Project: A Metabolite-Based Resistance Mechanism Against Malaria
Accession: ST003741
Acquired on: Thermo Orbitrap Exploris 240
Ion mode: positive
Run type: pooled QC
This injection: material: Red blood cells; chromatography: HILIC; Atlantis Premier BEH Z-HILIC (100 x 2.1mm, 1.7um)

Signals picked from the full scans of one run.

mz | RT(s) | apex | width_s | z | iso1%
721.5257 | 1020 | 2.5e5 | 33 | - | -
894.4070 | 1020 | 2.3e5 | 28 | - | -
793.8920 | 1020 | 2.1e5 | 24 | - | -
805.4229 | 1020 | 2.1e5 | 13 | - | -
797.7902 | 1020 | 1.8e5 | 10 | - | -
779.7909 | 1020 | 1.8e5 | 9 | - | -
802.6805 | 1020 | 1.5e5 | 6 | - | -
858.5605 | 1020 | 1.5e5 | 8 | - | -
801.4178 | 1020 | 1.3e5 | 10 | - | -
225.1263 | 1020 | 1.3e5 | 39 | - | -
848.3259 | 1020 | 1.2e5 | 7 | - | -
847.5474 | 1020 | 1.1e5 | 6 | 2 | 127
88.5855 | 1020 | 9.5e4 | 8 | - | -
840.4987 | 1021 | 5.4e5 | 10 | - | -
813.1628 | 1021 | 3.2e5 | 5 | - | -
796.0520 | 1021 | 3.1e5 | 37 | - | -
805.5826 | 1021 | 3.0e5 | 22 | - | -
841.8890 | 1021 | 2.8e5 | 21 | - | -
888.2905 | 1021 | 2.5e5 | 13 | - | -
892.8199 | 1021 | 2.5e5 | 9 | - | -
887.2907 | 1021 | 2.3e5 | 30 | - | -
857.1682 | 1021 | 2.2e5 | 12 | - | -
836.9407 | 1021 | 1.8e5 | 14 | - | -
886.4076 | 1021 | 1.6e5 | 8 | - | -
894.8187 | 1021 | 1.5e5 | 5 | - | -
838.3866 | 1021 | 1.3e5 | 5 | - | -
759.3011 | 1022 | 5.1e5 | 17 | - | -
844.3848 | 1022 | 4.1e5 | 33 | - | -
844.5521 | 1022 | 3.4e5 | 10 | - | -
838.6642 | 1022 | 3.1e5 | 5 | - | -
887.2308 | 1022 | 2.8e5 | 10 | - | -
760.1976 | 1022 | 2.6e5 | 7 | - | -
837.1637 | 1022 | 2.2e5 | 26 | - | -
798.9465 | 1022 | 1.9e5 | 22 | - | -
885.5790 | 1022 | 1.7e5 | 22 | - | -
759.1505 | 1022 | 1.6e5 | 8 | - | -
798.6818 | 1022 | 1.6e5 | 6 | - | -
848.6089 | 1022 | 1.5e5 | 7 | - | -
839.9431 | 1022 | 1.5e5 | 24 | - | -
792.3656 | 1022 | 1.4e5 | 11 | - | -
